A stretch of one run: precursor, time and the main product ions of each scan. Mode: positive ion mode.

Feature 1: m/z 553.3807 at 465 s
108.0759	2
211.1269	2
260.1703	2
263.2057	4
312.1751	3
313.1827	100
314.1837	19
315.1744	4
550.6284	12
551.4556	2
551.6295	16
553.3885	18

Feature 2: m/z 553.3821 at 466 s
263.1930	8
286.1738	3
312.1751	4
313.1820	100
314.1828	23
315.1769	8
550.6305	9
551.6332	6
553.3824	18

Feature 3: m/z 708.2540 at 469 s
265.0969	3
279.1162	7
299.0274	14
301.0276	3
315.0516	6
317.0330	5
333.0577	12
383.0844	6
384.0932	3
385.0772	6
399.0821	3
401.1135	3
415.1041	4
417.1046	7
433.1166	11
611.1779	4
651.2015	21
652.2023	12
653.2107	8
667.2364	100
667.7498	4
668.2390	40
668.7399	5
669.2292	54
670.2328	13
671.2157	4
685.2468	8
708.2606	4

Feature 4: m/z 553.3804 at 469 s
89.0624	5
146.0876	6
260.1799	6
268.1673	6
269.1741	5
272.1660	6
280.1668	6
283.1729	5
284.1606	5
286.1798	23
287.1879	5
289.2006	5
298.3494	8
312.1725	10
313.1812	44
314.1833	20
315.1769	6
445.7614	9
454.9596	7
550.3571	7
550.6276	100
550.8772	3
551.3787	7
551.6295	43

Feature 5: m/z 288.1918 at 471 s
143.0604	3
146.0558	10
147.0698	12
159.0652	18
162.0500	7
172.0750	3
174.0526	11
175.0622	100
176.0660	11
181.8064	4
184.0757	8
186.0544	39
187.0586	16
188.0690	23
190.0893	6
198.0899	4
200.1136	4
202.0790	5
214.1141	5
226.1190	3
230.1142	3
231.1015	3
242.1511	3
244.1390	3
245.1759	3
270.1896	5
271.1880	3
286.1808	88

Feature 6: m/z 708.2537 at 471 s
187.1392	3
271.0729	4
280.1243	4
299.0210	9
317.0407	7
319.0320	4
333.0482	3
335.0539	5
343.0552	3
383.0888	7
399.0921	4
417.1151	4
433.1219	5
435.1107	3
463.0606	7
626.6263	4
651.2059	11
652.2110	8
653.2044	12
667.2370	100
667.7459	4
668.2433	20
668.7381	6
669.2328	29
670.2322	9
671.2255	4
685.2451	8
686.2439	4

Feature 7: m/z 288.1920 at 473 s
118.0617	3
119.0775	2
146.0586	9
147.0676	5
159.0686	6
160.0831	2
162.0569	2
172.0742	3
174.0571	4
175.0605	32
176.0670	11
182.0945	2
183.0639	6
184.0746	4
186.0567	38
187.0559	4
188.0736	21
194.1006	4
200.0728	5
201.0746	3
203.0917	2
213.1000	2
214.0875	2
216.1032	2
257.1054	2
271.2983	2
286.1811	51
288.1962	100

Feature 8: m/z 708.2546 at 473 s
173.1377	9
189.1507	12
274.9114	8
279.1019	7
305.0437	8
315.0663	9
317.0343	8
333.0609	15
371.1371	8
383.0887	8
384.1218	12
399.1104	8
401.1041	8
405.1098	7
409.0967	8
433.1169	8
555.1094	7
564.2930	8
573.1245	8
651.1874	16
667.2382	100
668.2327	47
669.2404	47
670.2274	27
671.2422	16
685.2353	8
687.2450	8
706.1329	9

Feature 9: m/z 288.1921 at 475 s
128.0597	2
132.0357	2
144.0451	2
146.0578	7
147.0701	3
158.0517	2
159.0688	13
162.0568	4
170.0812	3
172.0748	5
174.0550	5
175.0604	28
176.0681	7
184.0786	3
186.0520	27
187.0532	7
188.0691	13
189.0730	5
201.0750	2
202.0804	5
214.1225	3
228.1356	2
234.8856	2
240.2300	2
267.0509	2
286.0786	2
286.1795	39
288.1937	100

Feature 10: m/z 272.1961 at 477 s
158.0559	3
159.0677	38
160.0656	9
161.0752	3
172.0742	20
173.0727	7
175.0572	5
184.0710	18
185.0897	4
186.0857	4
191.8941	4
198.0888	4
200.0674	3
202.0920	4
270.1818	35
270.2996	2
272.1969	100

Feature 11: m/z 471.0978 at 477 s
89.0559	7
116.0589	11
135.0035	8
172.1151	100
253.0820	10
261.1768	11
273.0732	6
286.0399	8
288.0296	6
356.1356	6
425.1701	7
467.3447	6
469.3761	8

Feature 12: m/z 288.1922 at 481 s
146.0573	4
147.0637	6
157.0805	2
172.0736	5
174.0526	5
175.0637	56
176.0713	3
177.0652	3
178.0784	2
185.0869	2
186.0558	41
187.0546	9
188.0683	28
189.0698	8
196.0764	2
198.0835	3
199.0913	2
201.0704	5
202.0824	8
203.0910	2
205.7979	2
212.1185	2
213.0944	3
226.1717	3
240.1402	2
285.3330	2
286.1817	50
288.1959	100

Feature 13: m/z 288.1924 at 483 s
128.0458	3
130.0661	2
146.0582	5
147.0659	5
148.0823	2
159.0683	5
174.0710	2
175.0603	29
176.0643	11
184.0693	6
186.0559	43
187.0641	3
188.0699	12
189.0731	4
198.0991	5
199.0872	2
201.0707	6
202.0903	6
204.0918	2
214.1163	2
228.1077	2
249.1444	3
249.7283	2
285.1289	2
286.1799	48
288.1943	100

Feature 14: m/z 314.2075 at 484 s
121.9743	5
146.0586	11
147.0685	19
159.0711	13
172.0795	6
174.0444	6
175.0612	58
176.0938	6
184.0813	6
186.0510	14
187.0697	5
188.0687	15
189.0636	11
201.0798	5
203.0914	6
216.1108	5
249.3155	8
296.2084	7
297.2451	4
312.1945	21
312.3900	7
314.2097	100

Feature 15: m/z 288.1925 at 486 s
120.0462	8
146.0617	5
147.0632	3
156.0840	2
159.0726	6
160.0750	3
162.0569	3
172.0574	3
174.0547	9
175.0629	42
176.0694	7
183.0724	3
184.0784	2
186.0531	54
187.0587	6
187.1397	2
188.0724	8
189.0776	5
198.1008	3
200.0690	2
202.0838	3
215.0909	3
219.8850	2
240.1325	4
244.1296	2
268.2307	3
286.1831	54
288.1965	100

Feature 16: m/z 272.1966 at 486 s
100.0727	4
146.0495	6
158.0652	3
159.0643	26
160.0786	6
172.0783	19
175.0614	9
176.0655	5
184.0731	44
185.0805	15
186.0579	5
188.0977	5
198.1173	3
270.0170	2
270.1854	22
272.2005	100

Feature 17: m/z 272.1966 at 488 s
147.0682	3
158.0520	5
159.0690	54
160.0751	6
168.0797	4
170.0650	4
172.0791	19
173.0856	11
176.0688	4
184.0731	19
185.0811	24
186.0905	3
191.0666	3
201.1073	5
202.0831	7
270.1846	39
272.2005	100

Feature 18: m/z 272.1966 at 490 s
147.0760	12
158.0637	11
159.0677	100
160.0670	10
162.0894	7
171.1191	11
172.0750	65
175.0602	29
183.0553	9
184.0759	50
185.0816	49
186.0850	13
187.0962	7
199.1056	20
228.1659	8
244.1696	7
247.9290	8
249.9202	8
256.1355	8
270.1888	68

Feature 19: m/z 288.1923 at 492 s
119.0775	3
131.0641	3
144.0383	4
146.0598	16
146.8673	3
147.0670	12
159.0690	19
169.1436	4
172.0850	5
173.0790	3
175.0614	60
176.0653	10
177.0682	4
186.0575	51
187.0591	6
188.0730	19
189.0771	11
190.0811	3
198.0983	3
200.0739	4
201.0760	3
202.0846	13
214.0919	6
226.1292	3
231.1216	3
259.1537	4
286.1804	76
288.1959	100

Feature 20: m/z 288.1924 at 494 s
133.0488	5
146.0597	8
147.0646	10
157.0806	3
159.0650	5
162.0519	5
172.0794	3
173.0869	3
174.0552	5
175.0615	81
176.0624	7
177.0625	2
183.0646	4
184.0655	5
185.0732	3
186.0557	40
187.0621	11
188.0752	8
189.0746	7
192.0663	4
198.0930	3
200.0724	3
201.0782	3
202.0860	4
203.0820	4
268.2092	3
286.1812	39
288.1960	100

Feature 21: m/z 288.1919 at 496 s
105.0294	4
141.0547	5
143.0603	5
144.0455	7
145.0571	6
146.0583	7
147.0651	20
159.0666	8
160.0664	5
162.0535	7
168.0835	8
174.0570	11
175.0623	64
176.0663	11
183.0633	4
186.0562	58
187.0557	13
188.0664	60
189.0772	11
190.0892	5
200.0688	6
201.0704	11
202.0777	5
213.1165	5
222.1016	7
231.0723	5
270.1961	5
286.1784	100

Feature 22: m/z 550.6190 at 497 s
184.8788	13
210.9782	10
253.2760	6
286.1734	7
296.3332	9
298.3457	9
301.1255	10
547.7026	5
550.6243	100

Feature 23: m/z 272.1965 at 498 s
117.0548	4
146.0646	4
156.0916	4
159.0664	47
160.0703	9
168.0754	6
172.0757	21
172.2243	5
173.1027	6
175.0526	6
183.0685	4
184.0741	26
185.0859	12
186.0653	4
198.0900	4
199.0960	4
201.9392	6
226.1286	6
241.1108	4
242.0917	4
270.1853	38
272.2005	100

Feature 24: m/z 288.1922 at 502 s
105.0362	5
146.0592	15
147.0672	11
148.0669	5
158.0615	4
159.0666	23
161.0441	6
162.0590	10
174.0522	17
175.0625	73
176.0685	17
185.0874	13
186.0559	76
187.0587	5
188.0702	30
189.0765	13
198.0903	5
200.0777	12
201.0798	5
203.0916	13
217.1054	4
225.8703	4
227.2039	6
240.1324	5
245.1465	5
256.1658	4
265.0457	5
286.1796	100

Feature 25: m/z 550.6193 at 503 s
216.1017	7
227.1078	8
273.1386	8
276.2975	9
281.0431	5
298.3408	17
316.1710	9
534.6072	6
550.6259	100

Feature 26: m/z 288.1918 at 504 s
131.0715	5
146.0586	19
147.0668	17
162.1139	4
172.0728	7
174.0607	5
175.0608	58
176.0711	6
179.0502	3
184.0773	8
186.0540	48
187.0735	5
188.0730	16
193.0720	4
196.0683	4
197.0871	4
198.0952	5
199.0517	4
200.0923	4
201.0780	7
202.0863	9
203.0919	5
228.0794	4
259.1333	4
269.1610	4
270.1892	3
271.1890	3
286.1811	100

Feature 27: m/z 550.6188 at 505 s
160.1236	44
185.0877	36
272.2127	44
286.1746	38
296.3345	100
298.3495	75
299.3463	44
313.1799	48
438.2188	47
548.6710	33

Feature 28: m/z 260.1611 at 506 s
118.0571	4
130.0662	3
141.0399	4
146.0594	16
147.0657	28
158.0571	6
159.0677	12
160.0693	4
162.0543	7
169.0937	4
172.0741	5
174.0510	10
175.0615	100
176.0674	13
180.0834	4
185.0788	4
186.0589	20
187.0612	4
188.0705	15
189.0772	7
196.0770	3
200.1140	3
201.0710	5
207.0531	5
232.1692	3
235.0823	3
245.1165	3
258.1462	13

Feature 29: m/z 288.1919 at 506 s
101.0955	4
116.0504	5
130.0662	14
134.1025	4
146.0608	11
147.0662	14
148.0693	5
159.0670	32
160.0830	7
163.0509	5
172.0741	9
174.0941	4
175.0608	91
176.0647	13
183.0625	7
186.0549	97
187.0461	16
188.0678	19
189.0726	14
198.0826	5
199.0964	6
200.0751	12
201.0748	4
202.0904	15
212.1284	4
226.1195	5
258.8867	4
286.1819	100

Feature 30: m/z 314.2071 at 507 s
133.0469	8
146.0606	10
147.0758	8
159.0716	9
172.0722	8
175.0601	16
176.0517	7
182.0820	8
183.0638	7
184.0829	7
186.0636	5
188.0752	31
189.0804	23
198.0938	6
201.1162	6
218.1021	7
224.1111	9
244.1736	7
245.1465	8
268.1624	10
296.2024	6
298.1803	5
312.2038	7
314.2105	100

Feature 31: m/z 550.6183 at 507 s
236.9722	23
286.1898	33
298.3506	100
299.3482	37
365.2904	36
547.4167	23
548.3082	28
548.6105	28

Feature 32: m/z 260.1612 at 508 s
92.0648	1
119.0701	2
128.9704	2
129.0646	2
130.0585	2
146.0612	7
147.0657	15
148.0742	2
159.0663	7
162.0563	3
172.0735	5
173.0700	2
175.0632	44
176.0634	5
177.0716	2
184.0736	3
186.0512	7
187.0867	4
188.0702	7
189.0762	4
199.0914	2
200.1199	2
202.0890	2
214.1344	2
226.2530	3
256.1242	2
258.1480	7
260.1637	100

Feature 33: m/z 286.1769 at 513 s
146.0621	8
147.0523	10
158.0568	9
159.0601	11
173.0869	6
174.0521	8
175.0638	68
176.0741	6
177.0762	6
184.0825	6
186.0578	100
187.0625	12
188.0647	9
189.0702	9
196.0766	5
197.0864	7
198.0899	8
200.0670	9
202.0889	11
203.1093	5
205.1310	6
214.0913	6
223.1670	6
254.1493	8
284.2037	7
284.3156	10

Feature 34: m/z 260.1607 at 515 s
146.0569	45
159.0670	7
162.0537	28
174.0527	10
175.0639	100
176.0633	15
184.0652	10
186.0663	21
187.0628	15
188.0709	29

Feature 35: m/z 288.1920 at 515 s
149.9808	6
159.0667	22
162.0494	8
172.0771	8
175.0626	59
176.0609	19
184.0874	7
186.0558	66
187.0550	10
188.0695	11
189.0713	15
197.1043	7
200.0986	6
201.0796	5
203.0912	6
214.1215	11
217.0299	6
234.0762	7
240.2406	7
240.8832	5
250.8878	9
268.1675	7
286.1773	73
288.1962	100

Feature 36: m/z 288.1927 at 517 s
147.0625	10
148.0742	8
157.8883	7
159.0717	5
160.0858	9
175.0600	30
176.0653	14
181.9179	5
186.0541	21
187.0692	5
187.9945	9
198.0897	8
202.0839	10
215.9698	7
217.9226	6
227.1359	6
242.1608	6
243.9097	8
268.8565	8
286.1788	48
288.1939	100

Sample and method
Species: Pseudomonas aeruginosa
Instrument: microTOF LC
Extract: ethyl acetate/methanol
Strain: PA14
Genotype: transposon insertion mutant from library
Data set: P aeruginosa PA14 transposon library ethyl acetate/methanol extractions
